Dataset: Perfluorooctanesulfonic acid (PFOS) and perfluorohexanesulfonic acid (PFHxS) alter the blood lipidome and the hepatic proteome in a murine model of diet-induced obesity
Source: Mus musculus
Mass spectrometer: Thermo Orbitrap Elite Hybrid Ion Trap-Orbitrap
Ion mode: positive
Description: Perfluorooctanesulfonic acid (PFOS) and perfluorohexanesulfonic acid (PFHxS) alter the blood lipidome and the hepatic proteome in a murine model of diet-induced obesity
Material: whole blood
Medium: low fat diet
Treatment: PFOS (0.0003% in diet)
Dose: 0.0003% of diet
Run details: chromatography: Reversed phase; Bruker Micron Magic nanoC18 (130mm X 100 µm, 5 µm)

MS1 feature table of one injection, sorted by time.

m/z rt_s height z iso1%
803.159 3182 9.9e2 - -
850.250 3190 1.3e4 - -
852.248 3190 7.4e3 1 50
836.198 3190 2.7e3 1 65
636.387 3190 2.6e3 1 39
730.159 3190 1.5e3 - -
394.089 3190 1.4e3 - -
805.263 3190 1.3e3 - -
929.265 3190 1.2e3 - -
925.269 3193 1.4e4 1 79
837.547 3193 2.2e3 - -
601.088 3193 1.7e3 - -
887.564 3193 1.3e3 - -
449.149 3195 7.6e3 1 19
791.247 3195 1.7e3 - -
800.182 3195 1.1e3 - -
793.522 3195 1.1e3 2 103
894.228 3195 1.0e3 - -
1224.344 3195 1.0e3 - -
800.160 3195 1.0e3 - -
801.181 3195 1.0e3 - -
1076.304 3198 5.3e3 1 45
669.155 3198 2.0e3 - -
833.570 3198 1.4e3 - -
874.201 3198 1.1e3 - -
869.609 3198 1.0e3 - -
824.579 3198 9.8e2 - -
998.287 3200 1.1e4 - -
1003.284 3200 1.1e3 - -
924.269 3203 1.7e4 - -
1072.306 3203 1.7e4 - -
851.251 3203 1.0e4 - -
1000.286 3203 9.1e3 - -
430.888 3203 4.4e3 - -
432.885 3203 4.1e3 - -
428.891 3203 2.2e3 - -
1220.344 3203 1.9e3 - -
783.225 3203 1.8e3 - -
434.882 3203 1.5e3 - -
703.214 3203 1.5e3 - -
1223.344 3203 1.5e3 - -
648.279 3205 1.2e3 - -
547.286 3205 1.0e3 - -
771.512 3205 1.0e3 - -
855.515 3205 9.8e2 - -
839.197 3205 9.5e2 - -
860.601 3207 9.9e2 - -
1002.285 3208 2.7e3 - -
816.038 3208 1.3e3 - -
546.282 3220 2.7e3 - -
702.213 3226 2.8e3 - -
806.206 3226 1.4e3 - -
807.207 3226 1.2e3 1 69
670.156 3226 1.2e3 - -
792.227 3226 1.1e3 - -
811.161 3226 1.1e3 - -
704.211 3228 1.1e3 - -
430.888 3231 8.2e3 - -
432.885 3231 6.5e3 - -
428.891 3231 4.1e3 - -
707.098 3231 1.0e3 - -
1150.324 3237 1.6e3 - -
760.202 3237 1.4e3 - -
595.137 3237 1.2e3 - -
800.183 3241 9.4e2 - -
1189.306 3241 9.4e2 - -
967.249 3260 1.1e3 - -
1111.289 3261 2.2e3 1 100
1185.307 3261 1.2e3 - -
356.073 3267 1.9e3 - -
469.105 3283 1.0e3 - -
